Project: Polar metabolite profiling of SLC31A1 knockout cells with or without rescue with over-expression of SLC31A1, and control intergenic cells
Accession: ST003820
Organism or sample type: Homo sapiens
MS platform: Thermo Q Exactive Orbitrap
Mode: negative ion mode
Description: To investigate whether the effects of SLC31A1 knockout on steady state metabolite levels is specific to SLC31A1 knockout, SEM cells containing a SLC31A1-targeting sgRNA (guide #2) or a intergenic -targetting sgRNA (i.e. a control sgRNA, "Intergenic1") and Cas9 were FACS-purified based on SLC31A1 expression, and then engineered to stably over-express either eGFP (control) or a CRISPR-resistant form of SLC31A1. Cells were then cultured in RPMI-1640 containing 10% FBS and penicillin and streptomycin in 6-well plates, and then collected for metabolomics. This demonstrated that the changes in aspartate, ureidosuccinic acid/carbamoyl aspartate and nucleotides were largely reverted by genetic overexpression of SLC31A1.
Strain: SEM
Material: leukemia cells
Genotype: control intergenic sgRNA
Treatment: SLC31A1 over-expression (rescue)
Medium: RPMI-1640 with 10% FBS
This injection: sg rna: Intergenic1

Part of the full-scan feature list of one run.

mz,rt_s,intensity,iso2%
153.997,693,4.1e7,4
106.996,693,6.0e6,3
394.965,698,4.9e7,8
335.006,698,6.7e6,3
394.965,703,4.3e7,8
118.998,703,1.9e7,-
252.983,710,5.6e6,-
365.017,716,8.4e6,-
423.023,716,6.1e6,2
153.997,716,5.1e7,4
394.965,716,3.5e7,7
149.009,716,2.0e7,-
118.998,716,9.6e6,-
87.009,716,6.3e6,-
106.996,716,6.3e6,-
337.022,718,3.5e7,3
282.993,718,3.3e7,3
367.032,718,3.1e7,3
179.020,718,2.0e7,-
307.011,718,1.9e7,2
336.026,718,9.1e6,-
366.036,718,7.8e6,-
281.997,718,7.7e6,-
360.971,718,7.4e6,7
165.040,718,7.2e6,-
397.043,718,6.6e6,2
611.145,718,5.4e6,8
88.988,719,1.2e8,1
220.939,719,1.1e7,-
298.917,724,8.4e6,-
394.965,724,5.0e7,9
277.001,724,3.2e7,2
220.939,724,2.6e7,3
307.011,724,2.1e7,-
135.030,724,1.6e7,-
365.016,724,1.6e7,-
337.022,724,1.5e7,-
304.995,724,1.4e7,-
395.027,724,1.4e7,-
393.012,724,1.2e7,-
